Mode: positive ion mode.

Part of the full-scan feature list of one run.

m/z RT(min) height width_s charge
473.487 8.14 3.1e4 6 -
169.026 8.14 1.9e4 13 -
782.847 8.14 1.6e4 3 -
832.581 8.14 1.4e4 13 -
835.661 8.14 1.3e4 4 1
834.596 8.14 1.0e4 4 -
820.516 8.14 1.0e4 7 1
489.236 8.14 9.1e3 11 -
247.241 8.14 8.8e3 4 1
112.999 8.14 8.7e3 14 -
812.552 8.14 8.6e3 4 1
728.575 8.14 8.5e3 3 1
798.544 8.14 8.3e3 7 -
363.284 8.14 8.1e3 3 1
796.590 8.14 7.7e3 2 -
794.598 8.14 7.7e3 3 -
495.650 8.14 6.9e3 2 -
790.549 8.14 6.5e3 4 -
713.495 8.14 6.5e3 1 1
341.179 8.14 6.0e3 4 1
833.646 8.14 5.8e3 3 -
537.341 8.15 4.6e4 22 -
810.595 8.15 4.3e4 3 1
581.366 8.15 3.4e4 18 1
413.266 8.15 3.3e4 12 1
511.219 8.15 2.5e4 3 1
380.208 8.15 2.3e4 4 1
625.391 8.15 2.3e4 18 1
681.575 8.15 2.1e4 3 1
730.537 8.15 2.1e4 28 -
700.487 8.15 2.0e4 3 -
301.075 8.15 1.4e4 11 1
776.520 8.15 1.4e4 3 1
850.551 8.15 1.4e4 4 1
327.225 8.15 1.1e4 4 -
631.217 8.15 1.1e4 4 1
638.452 8.15 9.9e3 4 -
266.254 8.15 9.5e3 3 -
567.369 8.15 8.7e3 3 -
704.522 8.15 8.6e3 29 -
363.288 8.15 8.6e3 3 -
359.240 8.15 8.5e3 51 -
766.563 8.15 8.1e3 3 -
378.208 8.15 8.1e3 4 1
236.070 8.15 8.0e3 11 -
580.221 8.15 7.5e3 11 1
872.533 8.15 7.3e3 4 1
846.523 8.15 7.2e3 4 1
337.104 8.15 7.2e3 35 -
896.535 8.15 6.8e3 4 1
651.564 8.15 1.3e4 3 1
405.261 8.16 4.4e4 61 -
361.234 8.16 2.3e4 50 1
450.291 8.16 1.1e4 54 1
494.316 8.17 1.1e4 29 -
612.434 8.18 7.7e3 4 1
719.630 8.18 6.2e3 3 1
512.502 8.18 5.9e3 5 1
407.257 8.19 8.5e3 4 -
365.302 8.20 1.5e4 3 -
590.452 8.20 7.8e3 5 1
199.188 8.20 9.4e3 83 -
310.309 8.22 3.7e4 4 1
351.290 8.22 7.9e3 3 1
196.314 8.22 6.8e3 70 -
284.295 8.22 4.0e4 3 1
701.558 8.22 2.2e4 13 1
451.317 8.23 2.4e4 3 1
494.565 8.23 1.0e4 4 1
229.142 8.23 8.8e3 5 -
236.073 8.23 7.3e3 3 -
197.173 8.23 2.5e4 112 -
383.203 8.24 1.5e4 23 -
194.153 8.28 1.9e4 115 -
136.021 8.28 6.3e3 170 -
354.285 8.28 7.6e3 37 -
336.325 8.29 1.2e4 3 1
279.092 8.30 2.6e4 88 -
568.429 8.31 5.8e3 2 1
229.139 8.33 9.5e3 3 -
428.334 8.33 7.8e3 12 1
357.137 8.34 8.2e3 64 -
341.306 8.37 2.9e4 3 1
229.139 8.37 1.0e4 2 -
312.091 8.37 6.6e3 4 1
425.214 8.37 1.6e4 39 1
633.149 8.39 8.7e3 3 1
236.073 8.39 7.7e3 7 -
685.434 8.41 2.0e4 12 -
428.340 8.43 6.0e3 3 -
522.597 8.43 1.1e4 4 1
428.333 8.43 6.7e3 5 -
118.122 8.44 8.8e3 14 -
663.454 8.45 3.1e4 11 -
708.507 8.45 3.0e4 13 1
686.437 8.45 7.8e3 9 1
776.586 8.45 5.9e3 3 1
217.104 8.46 1.2e4 73 -
737.513 8.46 6.1e3 4 -
732.560 8.47 1.3e4 4 1
693.490 8.48 1.0e4 4 1
688.534 8.48 1.9e4 4 1
220.023 8.48 5.7e3 10 -
649.463 8.50 1.9e4 4 1
644.508 8.50 2.2e4 4 1
280.097 8.51 9.4e3 26 -
167.992 8.51 6.0e3 1 -
261.130 8.51 1.1e4 71 -
428.335 8.51 6.0e3 8 1
561.412 8.52 4.0e4 4 1
605.437 8.52 3.1e4 3 1
600.483 8.52 2.2e4 3 1
556.455 8.52 1.9e4 4 1
229.142 8.52 1.2e4 23 -
584.486 8.52 7.5e3 4 -
236.070 8.52 7.0e3 4 -
427.304 8.52 6.8e3 42 -
247.167 8.52 6.2e3 26 -
517.386 8.52 3.2e4 4 1
540.462 8.52 1.0e4 4 1
512.430 8.52 7.1e3 4 1
730.534 8.53 5.7e3 7 -
413.474 8.59 3.3e4 3 1
149.023 8.59 1.7e4 4 -
429.240 8.59 9.1e3 4 1
391.283 8.60 6.7e4 5 1
393.297 8.60 6.2e3 4 1
220.023 8.61 6.5e3 2 -
234.040 8.64 2.3e4 147 -
401.340 8.64 1.0e4 3 1
831.567 8.65 5.8e3 26 -
550.627 8.65 7.6e3 5 -
261.133 8.66 1.2e4 8 -
625.389 8.66 6.7e3 10 -
459.302 8.66 1.0e4 3 1
261.130 8.67 1.2e4 21 -
220.026 8.68 7.0e3 10 1
118.066 8.69 6.5e3 3 -
279.092 8.72 1.9e4 18 -
321.313 8.75 8.1e3 3 1
220.023 8.77 6.0e3 4 1
806.561 8.78 6.0e3 8 -
312.326 8.83 1.3e4 4 1
808.575 8.84 5.7e3 5 -
220.023 8.85 6.3e3 4 -
441.297 8.86 9.0e3 7 1
560.501 8.88 1.4e4 7 1
520.509 8.88 2.3e4 7 1
229.142 8.90 7.3e3 3 -
261.133 8.92 8.2e3 3 1
279.096 9.00 4.8e4 3 -
304.304 9.00 4.6e4 2 -
284.297 9.00 2.1e4 3 -
209.200 9.00 1.8e4 2 -
332.332 9.00 1.5e4 3 -
310.312 9.00 9.6e3 2 -
167.993 9.00 6.0e3 2 -
279.092 9.01 1.3e4 8 -
220.026 9.02 5.7e3 5 -
732.551 9.04 5.7e3 36 -
229.142 9.10 6.3e3 3 -
780.547 9.13 1.0e4 46 -
758.567 9.19 1.9e4 31 1
217.107 9.19 8.0e3 3 -
149.931 9.20 2.0e4 72 -
229.139 9.34 7.5e3 5 -
209.203 9.50 2.4e4 2 -
284.297 9.50 2.4e4 2 -
332.336 9.50 2.2e4 2 -
167.993 9.50 7.6e3 2 -
316.928 9.50 7.0e3 1 -
279.092 9.51 1.1e4 70 -
147.931 9.52 2.1e4 70 -
123.092 9.52 1.4e4 146 -
109.076 9.52 6.4e3 150 -
229.142 9.53 8.1e3 10 -
581.363 9.53 5.8e3 56 -
229.142 9.56 8.1e3 3 -
220.026 9.56 5.8e3 28 -
229.139 9.60 8.4e3 6 -
217.104 9.62 1.2e4 26 -
229.142 9.71 8.4e3 5 -
229.139 9.80 8.3e3 3 -
229.142 9.82 8.4e3 8 -
229.139 9.87 8.3e3 3 -
416.364 9.88 5.8e3 5 1
229.142 9.91 8.4e3 2 -
236.070 9.97 5.7e3 3 -
209.203 10.00 2.3e4 3 -
332.335 10.00 1.7e4 2 -
312.323 10.00 8.1e3 1 -
167.993 10.00 7.9e3 1 -
346.257 10.00 5.8e3 2 -
217.104 10.01 1.4e4 30 -
359.240 10.01 5.9e3 50 1
236.073 10.01 5.7e3 2 -
229.142 10.02 9.0e3 2 -
236.070 10.05 6.0e3 3 -
229.139 10.09 9.4e3 11 -
558.483 10.14 2.9e4 4 1
518.493 10.15 1.5e4 5 1
532.470 10.15 6.4e3 2 1
229.142 10.17 8.9e3 5 -
429.372 10.20 4.0e4 4 -
430.377 10.20 2.2e4 5 1
217.104 10.23 1.3e4 9 -
236.073 10.26 5.8e3 8 -
236.070 10.38 6.4e3 3 1
236.073 10.39 7.0e3 12 -
229.139 10.40 8.2e3 11 -
229.142 10.43 7.6e3 3 -
216.918 10.50 2.5e4 3 -
370.357 10.50 1.6e4 2 -
338.341 10.50 7.2e3 1 -
167.993 10.50 7.1e3 1 -
111.091 10.51 1.5e4 4 1
150.102 10.51 7.1e3 16 -
97.076 10.53 8.5e3 4 -
102.128 10.56 2.5e4 6 1
413.266 10.58 6.2e4 2 1
145.984 10.58 5.6e4 2 -
106.059 10.58 2.4e4 1 -
361.235 10.58 2.3e4 3 1
229.142 10.58 1.5e4 3 -
149.931 10.58 1.4e4 2 -
121.966 10.58 1.1e4 2 -
301.074 10.58 8.6e3 3 1
326.876 10.58 7.2e3 3 -
493.312 10.58 8.8e4 2 1
537.341 10.58 8.3e4 2 1
449.289 10.58 7.5e4 3 1
581.367 10.58 6.4e4 2 -
405.261 10.58 5.3e4 3 1
625.390 10.58 3.9e4 2 1
158.964 10.58 3.2e4 3 -
125.085 10.58 2.7e4 150 -
118.122 10.58 2.5e4 5 -
669.417 10.58 2.2e4 2 1
359.241 10.58 1.6e4 3 1
138.103 10.58 1.0e4 144 -
479.249 10.58 9.8e3 2 -
532.382 10.58 9.4e3 3 1
447.902 10.58 7.5e3 3 -
425.213 10.58 7.1e3 2 -
441.298 10.58 7.0e3 2 -
457.267 10.58 7.0e3 2 -
189.113 10.58 6.9e3 6 -
165.113 10.59 3.9e4 2 -
217.104 10.59 1.9e4 4 -
148.087 10.59 1.4e4 3 -
713.440 10.59 1.1e4 2 -
576.410 10.59 1.0e4 3 1
620.437 10.59 7.4e3 2 1
204.124 10.59 6.2e3 3 -
876.569 10.59 8.6e4 1 1
349.184 10.59 6.7e4 2 -
230.141 10.59 6.2e4 6 -
798.538 10.59 6.0e4 1 -
872.541 10.59 5.2e4 1 -
305.156 10.59 4.3e4 2 1
261.130 10.59 4.2e4 2 -
854.564 10.59 2.5e4 2 1
393.210 10.59 2.1e4 1 -
901.571 10.59 2.0e4 1 -
846.529 10.59 1.4e4 1 -
309.088 10.59 1.3e4 2 -
481.265 10.59 7.0e3 1 -
830.563 10.60 8.5e4 2 1
780.831 10.60 6.9e4 1 -
766.567 10.60 6.9e4 2 -
778.539 10.60 6.7e4 2 -
728.518 10.60 4.4e4 2 1
816.579 10.60 4.3e4 2 1
828.547 10.60 4.1e4 2 1
769.580 10.60 3.7e4 2 -
474.832 10.60 2.9e4 1 -
721.475 10.60 2.4e4 2 -
858.586 10.60 2.0e4 2 -
723.496 10.60 9.7e3 2 -
218.911 10.60 9.4e3 2 -
344.301 10.60 8.4e3 2 -
859.609 10.60 7.5e3 2 1
744.587 10.60 9.2e4 2 1
239.966 10.60 6.6e4 2 -
790.558 10.60 6.1e4 2 1
344.875 10.60 4.9e4 2 -
742.566 10.60 4.7e4 1 -
770.607 10.60 4.6e4 2 1
836.613 10.60 4.5e4 2 -
842.519 10.60 4.0e4 2 -
232.927 10.60 3.9e4 2 -
198.939 10.60 3.7e4 2 -
718.570 10.60 3.1e4 2 1
764.542 10.60 2.9e4 2 1
494.809 10.60 2.2e4 1 -
777.544 10.60 2.2e4 1 -
689.554 10.60 2.2e4 3 -
773.609 10.60 2.1e4 1 -
476.314 10.60 2.0e4 2 -
385.898 10.60 1.9e4 1 -
792.063 10.60 1.7e4 1 -
257.939 10.60 1.5e4 2 -
735.582 10.60 1.5e4 2 -
328.899 10.60 1.5e4 1 -
751.045 10.60 1.5e4 1 -
818.591 10.60 1.4e4 2 -
743.586 10.60 1.4e4 2 -
397.757 10.60 1.2e4 2 -
372.746 10.60 1.2e4 2 -
422.761 10.60 1.2e4 2 -
764.055 10.60 1.1e4 1 -
223.990 10.60 9.9e3 2 -
870.544 10.60 9.8e3 1 -
776.548 10.60 9.8e3 2 -
383.790 10.60 9.7e3 2 -
749.528 10.60 8.4e3 1 -
869.530 10.60 7.6e3 2 -
457.260 10.60 7.6e3 2 -
701.557 10.60 6.8e3 2 -
455.751 10.60 6.5e3 2 -
436.781 10.60 6.4e3 3 -
771.494 10.60 6.2e3 2 -
412.775 10.61 8.2e4 2 2
385.753 10.61 7.3e4 2 2
410.763 10.61 6.9e4 2 2
319.194 10.61 6.8e4 2 1
706.537 10.61 6.6e4 2 1
762.601 10.61 6.5e4 2 1
813.681 10.61 6.4e4 2 -
424.777 10.61 6.3e4 2 2
724.521 10.61 5.2e4 2 -
750.535 10.61 5.2e4 2 1
184.072 10.61 5.0e4 2 -
502.326 10.61 4.5e4 2 1
413.784 10.61 3.8e4 2 2
774.607 10.61 3.7e4 2 1
506.357 10.61 3.5e4 2 1
390.772 10.61 3.1e4 2 2
391.776 10.61 3.1e4 2 2
795.599 10.61 3.0e4 1 -
343.195 10.61 2.6e4 2 -
464.746 10.61 2.4e4 2 2
321.209 10.61 2.4e4 2 -
426.319 10.61 2.3e4 2 2
381.739 10.61 2.2e4 2 2
797.512 10.61 2.0e4 2 -
404.784 10.61 1.9e4 2 2
476.749 10.61 1.9e4 2 2
820.508 10.61 1.8e4 2 1
548.408 10.61 1.7e4 2 -
337.202 10.61 1.7e4 2 -
405.785 10.61 1.6e4 2 2
489.228 10.61 1.6e4 2 -
450.735 10.61 1.3e4 2 -
815.684 10.61 1.3e4 2 -
378.762 10.61 1.3e4 2 -
331.844 10.61 1.3e4 2 -
373.255 10.61 1.2e4 2 -
336.217 10.61 1.2e4 2 -
601.516 10.61 1.2e4 3 -
461.800 10.61 1.1e4 2 -
490.813 10.61 1.1e4 3 -
475.739 10.61 1.1e4 2 -
402.764 10.61 1.0e4 2 -
361.271 10.61 9.9e3 2 -
797.620 10.61 9.5e3 2 -
360.220 10.61 9.2e3 2 -
294.165 10.61 9.2e3 2 -
544.335 10.61 9.1e3 2 -
424.272 10.61 8.7e3 2 -
599.505 10.61 8.3e3 3 -
492.344 10.61 8.3e3 2 -
702.551 10.61 8.2e3 3 -
293.177 10.61 7.6e3 2 2
364.755 10.61 7.5e3 1 -
159.948 10.61 7.5e3 1 -
422.233 10.61 7.3e3 1 -
489.754 10.61 7.1e3 2 -
738.526 10.61 6.8e3 2 -
800.514 10.61 6.5e3 2 -
385.275 10.61 6.5e3 2 -
866.508 10.61 6.4e3 2 -
484.726 10.61 6.2e3 2 -
98.961 10.61 5.5e4 3 -
230.889 10.61 5.0e4 2 -
463.743 10.61 4.7e4 2 2
247.891 10.61 3.2e4 1 -
100.957 10.61 2.5e4 2 -
406.751 10.61 1.7e4 2 -
143.980 10.61 1.6e4 2 -
603.533 10.61 1.4e4 3 1
299.889 10.61 1.4e4 3 -
380.267 10.61 1.4e4 2 -
394.750 10.61 1.3e4 2 -
605.550 10.61 1.2e4 3 1
407.760 10.61 1.2e4 2 -
577.519 10.61 1.1e4 3 1
421.231 10.61 8.1e3 2 -
379.754 10.61 7.1e3 2 -
925.500 10.61 6.5e3 3 1
